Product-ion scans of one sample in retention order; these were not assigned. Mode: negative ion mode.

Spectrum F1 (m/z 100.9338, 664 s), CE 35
{83.9304, 41}|{100.9332, 100}

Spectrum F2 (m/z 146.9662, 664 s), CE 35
{61.9880, 100}|{68.9954, 3}|{84.9384, 3}|{85.9288, 1}|{99.9254, 1}|{100.9333, 9}
{101.9239, 3}|{101.9335, 1}|{102.9316, 27}|{102.9375, 6}

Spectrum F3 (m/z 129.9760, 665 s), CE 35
{61.9880, 100}

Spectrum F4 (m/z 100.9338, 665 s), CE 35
{50.7144, 13}|{54.4032, 5}|{78.8321, 5}|{84.9306, 100}|{90.3857, 5}|{99.1285, 5}

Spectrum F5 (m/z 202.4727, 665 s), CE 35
{61.9881, 4}|{69.8800, 4}|{98.8959, 3}|{99.9253, 21}|{100.9258, 4}|{100.9332, 14}
{103.0920, 4}|{108.8528, 3}|{116.9280, 100}|{116.9953, 26}|{117.9284, 15}|{132.9904, 4}
{154.9922, 9}|{182.9870, 14}

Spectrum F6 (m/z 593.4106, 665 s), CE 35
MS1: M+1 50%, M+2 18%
{75.0337, 42}|{75.8980, 34}|{75.9258, 40}|{93.1071, 36}|{112.8798, 41}|{305.2297, 40}
{361.9457, 39}|{364.9818, 48}|{401.3675, 40}|{430.9938, 47}|{443.8443, 37}|{504.6764, 43}
{549.4025, 100}

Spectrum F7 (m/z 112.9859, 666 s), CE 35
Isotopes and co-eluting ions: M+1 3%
{68.9954, 100}|{112.9851, 3}

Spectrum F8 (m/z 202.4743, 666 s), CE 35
{61.9880, 4}|{62.9371, 4}|{71.0168, 4}|{75.0049, 5}|{99.9253, 25}|{100.9258, 8}
{100.9332, 19}|{116.9281, 100}|{116.9953, 35}|{117.9283, 15}|{154.9920, 12}|{182.9871, 14}

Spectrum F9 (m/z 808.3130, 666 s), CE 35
{264.9888, 69}|{266.0962, 73}|{341.0203, 79}|{408.3855, 74}|{462.0007, 85}|{789.2248, 100}

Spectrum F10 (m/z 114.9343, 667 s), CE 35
{51.9808, 2}|{66.9987, 2}|{68.9955, 5}|{71.0136, 3}|{97.9310, 100}|{114.9337, 76}

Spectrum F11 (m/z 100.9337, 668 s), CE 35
{83.9305, 42}|{100.9333, 100}

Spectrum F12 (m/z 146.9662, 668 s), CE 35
{61.9880, 100}|{68.9954, 3}|{84.9383, 3}|{85.9288, 1}|{100.9332, 9}|{101.9237, 3}
{101.9296, 1}|{101.9334, 1}|{102.9315, 27}|{102.9375, 7}|{118.9264, 1}

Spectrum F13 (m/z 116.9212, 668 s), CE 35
{73.0292, 1}|{99.9254, 100}|{100.9255, 6}

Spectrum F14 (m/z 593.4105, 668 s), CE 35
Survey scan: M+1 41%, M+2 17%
{103.0706, 6}|{179.8954, 6}|{239.2478, 6}|{303.1808, 34}|{314.9863, 7}|{321.1910, 41}
{368.9945, 8}|{380.9769, 7}|{389.0013, 9}|{413.8913, 7}|{428.9771, 12}|{547.4026, 100}
{559.7737, 6}|{573.5391, 8}

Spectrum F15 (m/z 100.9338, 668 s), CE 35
{84.9307, 100}|{85.9736, 5}|{85.9769, 5}

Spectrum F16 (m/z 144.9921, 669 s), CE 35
{83.9306, 3}|{99.9255, 11}|{100.9332, 100}|{115.9203, 2}|{116.9281, 4}

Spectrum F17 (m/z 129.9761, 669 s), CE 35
{61.9880, 100}

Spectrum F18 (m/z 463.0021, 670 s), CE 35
{288.9893, 20}|{290.9865, 22}|{306.9798, 22}|{314.9861, 23}|{318.9807, 33}|{335.0702, 20}
{342.9786, 30}|{356.9766, 26}|{358.9921, 25}|{382.9939, 29}|{402.9800, 63}|{422.9854, 46}
{424.4277, 22}|{463.0010, 100}

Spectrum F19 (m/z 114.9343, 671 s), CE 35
{68.9954, 8}|{71.0135, 7}|{97.9309, 100}|{114.9336, 88}

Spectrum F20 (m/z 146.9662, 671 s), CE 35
{61.9880, 100}|{68.9954, 2}|{84.9383, 3}|{85.9288, 1}|{100.9332, 8}|{101.9237, 3}
{101.9334, 1}|{102.9316, 28}|{102.9375, 6}

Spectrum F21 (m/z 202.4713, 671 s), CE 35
{60.0086, 4}|{80.9652, 4}|{88.0476, 4}|{99.9256, 19}|{100.9258, 9}|{100.9333, 14}
{108.9904, 8}|{116.9282, 100}|{116.9954, 33}|{117.9283, 15}|{154.9922, 11}|{182.9871, 16}

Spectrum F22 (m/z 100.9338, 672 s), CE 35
{83.9306, 40}|{100.9333, 100}

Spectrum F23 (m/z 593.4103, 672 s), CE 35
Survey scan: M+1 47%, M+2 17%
{207.0060, 4}|{303.1811, 22}|{321.1917, 32}|{341.0016, 6}|{349.1863, 11}|{368.9969, 6}
{379.8427, 5}|{402.9814, 5}|{424.9838, 5}|{428.9789, 6}|{459.3238, 5}|{518.6929, 5}
{547.4027, 100}|{573.0161, 6}

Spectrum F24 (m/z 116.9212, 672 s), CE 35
{99.9254, 100}|{100.9255, 6}

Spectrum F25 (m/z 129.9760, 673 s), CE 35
{61.9880, 100}|{85.9385, 1}

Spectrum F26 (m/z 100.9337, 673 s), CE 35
{84.9307, 100}|{84.9538, 6}

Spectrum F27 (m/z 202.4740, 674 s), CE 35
{92.9957, 5}|{99.9254, 13}|{100.9332, 9}|{116.9280, 100}|{116.9952, 52}|{117.9281, 16}
{141.8758, 5}|{154.9919, 18}|{179.9127, 5}|{182.9867, 32}|{197.2473, 5}

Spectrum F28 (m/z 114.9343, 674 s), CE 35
{66.9985, 2}|{68.9954, 6}|{71.0134, 4}|{82.0695, 2}|{94.0038, 2}|{97.9309, 100}
{114.9335, 84}

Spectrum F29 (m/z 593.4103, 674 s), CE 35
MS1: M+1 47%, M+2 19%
{92.9953, 29}|{326.9846, 40}|{342.9797, 32}|{364.9822, 45}|{402.9771, 32}|{405.2633, 29}
{450.9767, 39}|{549.4037, 100}

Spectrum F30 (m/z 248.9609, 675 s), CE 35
{79.9569, 5}|{92.9953, 5}|{112.9852, 100}|{114.9489, 7}|{116.9953, 22}|{140.9949, 5}
{144.9901, 7}|{161.0018, 6}|{164.9968, 7}|{180.9906, 5}|{188.9962, 7}|{200.9950, 5}
{209.0016, 5}|{228.9892, 23}

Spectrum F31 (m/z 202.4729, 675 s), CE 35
{57.9191, 3}|{64.9152, 4}|{73.0293, 3}|{75.0048, 4}|{99.0046, 5}|{99.9254, 24}
{100.9257, 11}|{100.9332, 14}|{116.9281, 100}|{116.9954, 32}|{117.9283, 17}|{154.9921, 18}
{182.9869, 24}

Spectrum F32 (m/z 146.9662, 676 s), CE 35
{61.9880, 100}|{68.9954, 3}|{84.9383, 4}|{85.9289, 1}|{99.9253, 1}|{100.9332, 10}
{101.9237, 4}|{101.9333, 1}|{102.9316, 34}|{102.9375, 8}|{118.9264, 1}

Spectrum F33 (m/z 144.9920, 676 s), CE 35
{83.9304, 3}|{99.9254, 11}|{100.9331, 100}|{115.9202, 2}|{116.9280, 4}

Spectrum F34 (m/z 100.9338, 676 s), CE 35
{83.9305, 39}|{100.9332, 100}

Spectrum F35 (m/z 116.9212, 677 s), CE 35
{73.0292, 1}|{99.9254, 100}|{100.9255, 8}

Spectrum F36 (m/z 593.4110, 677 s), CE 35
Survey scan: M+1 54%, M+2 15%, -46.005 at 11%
{116.1498, 5}|{144.9447, 5}|{200.9954, 5}|{240.1033, 5}|{272.2860, 5}|{303.1806, 36}
{321.1914, 36}|{338.9846, 6}|{349.1855, 10}|{417.3785, 5}|{448.4684, 5}|{453.2420, 5}
{547.4026, 100}

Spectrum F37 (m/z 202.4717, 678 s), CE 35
{61.9880, 5}|{75.0050, 4}|{99.9253, 21}|{100.9257, 8}|{100.9331, 15}|{108.9905, 8}
{116.9280, 100}|{116.9952, 36}|{117.9282, 16}|{119.0110, 4}|{154.9921, 11}|{182.9867, 22}
{183.0246, 5}|{197.1891, 4}

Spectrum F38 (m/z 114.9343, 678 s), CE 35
{68.9954, 10}|{71.0135, 3}|{73.9262, 2}|{93.0108, 2}|{97.9309, 100}|{114.9335, 84}

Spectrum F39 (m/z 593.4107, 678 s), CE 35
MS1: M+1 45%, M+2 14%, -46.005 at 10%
{154.9919, 21}|{196.2187, 24}|{281.0014, 24}|{349.9965, 24}|{364.9823, 56}|{402.9769, 29}
{455.0303, 25}|{497.7890, 32}|{549.4042, 100}

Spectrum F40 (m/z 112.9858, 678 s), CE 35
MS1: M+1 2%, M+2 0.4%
{68.9954, 100}|{112.9852, 3}

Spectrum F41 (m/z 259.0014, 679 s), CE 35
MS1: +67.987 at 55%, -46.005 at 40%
{68.9955, 8}|{140.9952, 8}|{142.9925, 11}|{154.9922, 100}|{170.9867, 11}|{174.9983, 68}
{190.9920, 18}|{192.9885, 25}|{195.0043, 16}|{198.9996, 10}|{218.9875, 23}|{230.9851, 10}
{238.9937, 19}|{259.0009, 17}

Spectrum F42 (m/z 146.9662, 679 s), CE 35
{61.9880, 100}|{68.9953, 3}|{84.9383, 4}|{85.9288, 1}|{99.9252, 1}|{100.9332, 11}
{101.9237, 3}|{101.9333, 1}|{102.9315, 31}|{102.9375, 8}|{118.9263, 1}

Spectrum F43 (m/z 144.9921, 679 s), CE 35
{83.9306, 3}|{99.9255, 12}|{100.9333, 100}|{115.9203, 2}|{116.9282, 4}

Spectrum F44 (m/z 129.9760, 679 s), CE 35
{61.9880, 100}|{85.9386, 1}

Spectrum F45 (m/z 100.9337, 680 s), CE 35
{83.9304, 40}|{100.9331, 100}

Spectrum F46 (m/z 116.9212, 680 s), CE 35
{73.0293, 1}|{99.9255, 100}|{100.9256, 8}

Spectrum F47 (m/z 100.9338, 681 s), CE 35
{50.9747, 4}|{58.0295, 6}|{83.9307, 7}|{84.9306, 100}|{87.9002, 4}|{95.9005, 4}

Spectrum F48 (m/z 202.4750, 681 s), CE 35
{61.9463, 4}|{61.9880, 6}|{70.9937, 4}|{73.9746, 4}|{79.9154, 4}|{99.9255, 26}
{100.9255, 11}|{100.9333, 14}|{108.9902, 5}|{116.9282, 100}|{116.9954, 40}|{117.9283, 20}
{154.9922, 11}|{182.9871, 12}

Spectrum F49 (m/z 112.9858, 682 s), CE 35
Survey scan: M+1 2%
{68.9954, 100}|{112.9852, 3}

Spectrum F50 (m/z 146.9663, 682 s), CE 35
{61.9880, 100}|{68.9954, 3}|{84.9383, 3}|{100.9332, 9}|{101.9238, 4}|{101.9335, 1}
{102.9316, 30}|{102.9375, 6}

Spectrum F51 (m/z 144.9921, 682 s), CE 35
{83.9305, 3}|{99.9255, 11}|{100.9332, 100}|{115.9203, 2}|{116.9281, 4}

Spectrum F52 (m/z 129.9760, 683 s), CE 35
{61.9880, 100}|{85.9385, 1}

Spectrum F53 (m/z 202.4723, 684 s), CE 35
{75.0048, 3}|{92.9955, 4}|{99.9255, 18}|{100.9256, 7}|{100.9333, 13}|{107.8664, 3}
{108.9903, 4}|{116.9281, 100}|{116.9954, 31}|{117.9284, 14}|{122.8622, 4}|{137.8463, 3}
{154.9924, 12}|{182.9872, 20}

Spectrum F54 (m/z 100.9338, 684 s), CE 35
{83.9305, 40}|{100.9333, 100}

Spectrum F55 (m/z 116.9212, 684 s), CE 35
{73.0292, 1}|{99.9255, 100}|{100.9256, 8}

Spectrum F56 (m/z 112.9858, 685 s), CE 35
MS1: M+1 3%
{68.9954, 100}|{112.9853, 3}

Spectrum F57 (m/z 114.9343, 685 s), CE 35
{68.9954, 9}|{71.0134, 6}|{76.9966, 2}|{91.0811, 2}|{97.9308, 100}|{114.9335, 77}

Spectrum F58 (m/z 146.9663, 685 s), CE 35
{61.9880, 100}|{68.9954, 2}|{84.9383, 3}|{99.9254, 1}|{100.9332, 9}|{101.9237, 3}
{101.9334, 1}|{102.9316, 30}|{102.9375, 5}

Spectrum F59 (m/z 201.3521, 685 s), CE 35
{52.0066, 3}|{61.9881, 3}|{73.9475, 3}|{92.9953, 3}|{99.9255, 69}|{100.9255, 7}
{116.9282, 100}|{132.9901, 7}|{139.1123, 4}|{152.9965, 4}|{180.9913, 10}

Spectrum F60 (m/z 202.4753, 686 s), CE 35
{61.9880, 5}|{70.9935, 4}|{75.0048, 4}|{87.0282, 3}|{99.9253, 24}|{100.9255, 11}
{100.9332, 10}|{116.9280, 100}|{116.9952, 34}|{117.9281, 17}|{154.9922, 14}|{182.9870, 19}
{187.2245, 4}

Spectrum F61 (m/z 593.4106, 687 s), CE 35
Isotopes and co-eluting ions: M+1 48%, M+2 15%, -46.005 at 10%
{241.0742, 19}|{312.0406, 19}|{317.2384, 21}|{329.4067, 19}|{391.0005, 22}|{514.9700, 34}
{549.4048, 100}

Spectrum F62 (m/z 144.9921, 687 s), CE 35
{83.9305, 3}|{99.9254, 10}|{100.9331, 100}|{115.9202, 2}|{116.9280, 4}

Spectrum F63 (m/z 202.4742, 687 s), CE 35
{61.9880, 3}|{75.0049, 6}|{92.9957, 3}|{99.9254, 20}|{100.9256, 6}|{100.9331, 10}
{108.9901, 4}|{116.9281, 100}|{116.9953, 32}|{117.0187, 4}|{117.9282, 16}|{154.9519, 3}
{154.9923, 9}|{182.9870, 16}

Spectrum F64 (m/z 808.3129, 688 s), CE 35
{94.8920, 55}|{97.9966, 46}|{100.9331, 60}|{103.9228, 48}|{117.0188, 60}|{129.8465, 75}
{139.8204, 72}|{202.1404, 97}|{226.1018, 84}|{286.2916, 88}|{583.3111, 100}

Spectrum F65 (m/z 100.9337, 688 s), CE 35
{83.9305, 41}|{100.9332, 100}

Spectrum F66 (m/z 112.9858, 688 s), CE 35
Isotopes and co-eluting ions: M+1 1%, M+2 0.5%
{68.9955, 100}|{112.9853, 3}

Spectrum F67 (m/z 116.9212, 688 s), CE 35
{73.0291, 1}|{99.9254, 100}|{100.9255, 8}

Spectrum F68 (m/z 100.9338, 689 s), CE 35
{58.0295, 4}|{83.9304, 4}|{84.9306, 100}

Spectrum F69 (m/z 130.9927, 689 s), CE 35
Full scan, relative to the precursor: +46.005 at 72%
{61.9880, 12}|{69.0344, 5}|{87.0447, 33}|{97.9310, 15}|{98.9387, 61}|{113.9257, 100}
{120.9612, 4}|{130.9921, 27}

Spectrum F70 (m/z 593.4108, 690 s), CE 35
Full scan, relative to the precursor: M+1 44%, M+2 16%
{80.8997, 4}|{109.0572, 4}|{112.9855, 5}|{303.1810, 24}|{321.1913, 34}|{349.1868, 12}
{400.9830, 5}|{426.9794, 5}|{547.3568, 3}|{547.4025, 100}|{583.8163, 4}

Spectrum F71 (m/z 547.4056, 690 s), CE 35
{148.9101, 1}|{175.9557, 1}|{287.1502, 2}|{303.1809, 40}|{317.0011, 1}|{321.1917, 2}
{328.9828, 2}|{382.9928, 2}|{403.0020, 2}|{423.0055, 2}|{478.9929, 2}|{526.9980, 1}
{531.3697, 3}|{547.4025, 100}

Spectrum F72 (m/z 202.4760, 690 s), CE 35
{58.9540, 3}|{92.9953, 4}|{99.9255, 24}|{100.9256, 8}|{100.9333, 11}|{108.9901, 4}
{116.9281, 100}|{116.9953, 39}|{117.9283, 12}|{154.9922, 15}|{182.9870, 23}|{188.9014, 4}

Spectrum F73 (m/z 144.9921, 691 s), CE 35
{83.9305, 3}|{99.9255, 11}|{100.9332, 100}|{115.9203, 2}|{116.9281, 3}

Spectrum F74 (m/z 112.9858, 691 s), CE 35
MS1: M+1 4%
{68.9954, 100}|{112.9852, 3}

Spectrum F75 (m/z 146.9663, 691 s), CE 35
{61.9880, 100}|{68.9954, 2}|{84.9384, 2}|{100.9333, 7}|{101.9238, 2}|{102.9316, 20}
{102.9375, 5}

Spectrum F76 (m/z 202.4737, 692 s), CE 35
{61.9881, 4}|{67.0251, 3}|{75.0049, 4}|{99.9254, 21}|{100.9255, 7}|{100.9332, 10}
{104.9440, 4}|{108.9905, 3}|{116.9280, 100}|{116.9953, 39}|{117.9281, 15}|{154.9920, 15}
{182.9872, 16}|{189.0957, 3}

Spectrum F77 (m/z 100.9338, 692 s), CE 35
{83.9305, 41}|{100.9332, 100}

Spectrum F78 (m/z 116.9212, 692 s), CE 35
{73.0291, 1}|{99.9253, 100}|{100.9254, 9}

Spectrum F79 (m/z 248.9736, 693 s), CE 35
{112.9851, 13}|{114.9487, 4}|{116.9952, 10}|{140.9953, 4}|{144.9899, 3}|{161.0017, 3}
{164.9964, 3}|{178.9920, 3}|{188.9957, 3}|{208.9856, 3}|{209.0022, 5}|{228.9889, 17}
{229.0089, 3}|{248.9725, 100}

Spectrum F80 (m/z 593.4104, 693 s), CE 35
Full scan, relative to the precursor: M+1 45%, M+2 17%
{153.8630, 25}|{163.0370, 21}|{196.1815, 21}|{216.9472, 22}|{275.8515, 21}|{350.9052, 26}
{368.2418, 28}|{426.9784, 22}|{456.7170, 22}|{514.9693, 32}|{549.4030, 100}|{572.9892, 23}

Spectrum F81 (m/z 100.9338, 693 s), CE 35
{52.9148, 3}|{58.0296, 5}|{78.9501, 3}|{83.9305, 6}|{84.9306, 100}|{92.0213, 4}

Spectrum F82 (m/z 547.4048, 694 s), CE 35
{78.8852, 2}|{169.9801, 2}|{196.2422, 2}|{243.2139, 2}|{303.1808, 36}|{314.9861, 2}
{321.1913, 3}|{334.9944, 2}|{342.9805, 3}|{356.9780, 2}|{362.9871, 3}|{382.9935, 3}
{520.9905, 2}|{547.4026, 100}

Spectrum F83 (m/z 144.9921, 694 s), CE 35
{83.9305, 3}|{99.9254, 11}|{100.9332, 100}|{115.9202, 2}|{116.9280, 4}

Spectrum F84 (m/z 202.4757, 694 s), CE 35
{75.0049, 5}|{92.9953, 6}|{99.9254, 24}|{100.9254, 10}|{100.9332, 9}|{108.9903, 7}
{111.9999, 5}|{116.9280, 100}|{116.9952, 41}|{117.9281, 20}|{117.9323, 5}|{132.9900, 5}
{154.9921, 13}|{182.9870, 23}

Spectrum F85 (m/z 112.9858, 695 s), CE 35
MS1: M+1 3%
{68.9954, 100}|{112.9852, 3}

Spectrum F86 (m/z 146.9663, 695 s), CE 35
{61.9880, 100}|{68.9954, 2}|{84.9383, 2}|{100.9332, 6}|{101.9237, 2}|{102.9315, 18}
{102.9375, 4}

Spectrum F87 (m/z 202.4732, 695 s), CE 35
{75.0050, 4}|{99.9255, 22}|{100.9255, 12}|{100.9335, 8}|{101.9240, 4}|{108.9904, 5}
{116.9281, 100}|{116.9954, 36}|{117.9282, 12}|{117.9470, 3}|{130.1447, 3}|{154.9924, 12}
{182.9871, 20}|{199.9433, 4}

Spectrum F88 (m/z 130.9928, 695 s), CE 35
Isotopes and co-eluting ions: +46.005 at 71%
{50.9963, 6}|{51.0468, 5}|{57.0395, 4}|{59.0887, 4}|{61.9881, 14}|{68.9980, 7}
{82.9935, 5}|{87.0448, 29}|{97.9310, 28}|{98.9388, 66}|{113.9258, 100}|{130.9923, 29}

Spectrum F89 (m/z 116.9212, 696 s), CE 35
{73.0292, 1}|{99.9255, 100}|{100.9256, 9}

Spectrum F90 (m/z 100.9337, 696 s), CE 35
{83.9304, 41}|{100.9331, 100}

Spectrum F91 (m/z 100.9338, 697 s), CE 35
{50.7148, 5}|{52.1198, 3}|{58.4850, 3}|{60.8600, 3}|{83.9305, 8}|{84.9307, 100}

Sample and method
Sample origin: Homo sapiens
Acquired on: Thermo Orbitrap Fusion Lumos Tribrid
Preparation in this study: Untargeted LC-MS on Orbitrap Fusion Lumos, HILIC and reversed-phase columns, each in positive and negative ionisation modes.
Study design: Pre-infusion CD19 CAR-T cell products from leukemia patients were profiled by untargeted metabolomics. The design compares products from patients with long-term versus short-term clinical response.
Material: pre-infusion CD19 CAR-T cells
Method: reversed-phase negative mode
Clinical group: leukemia
Sample: outcome: Long term responders
Project: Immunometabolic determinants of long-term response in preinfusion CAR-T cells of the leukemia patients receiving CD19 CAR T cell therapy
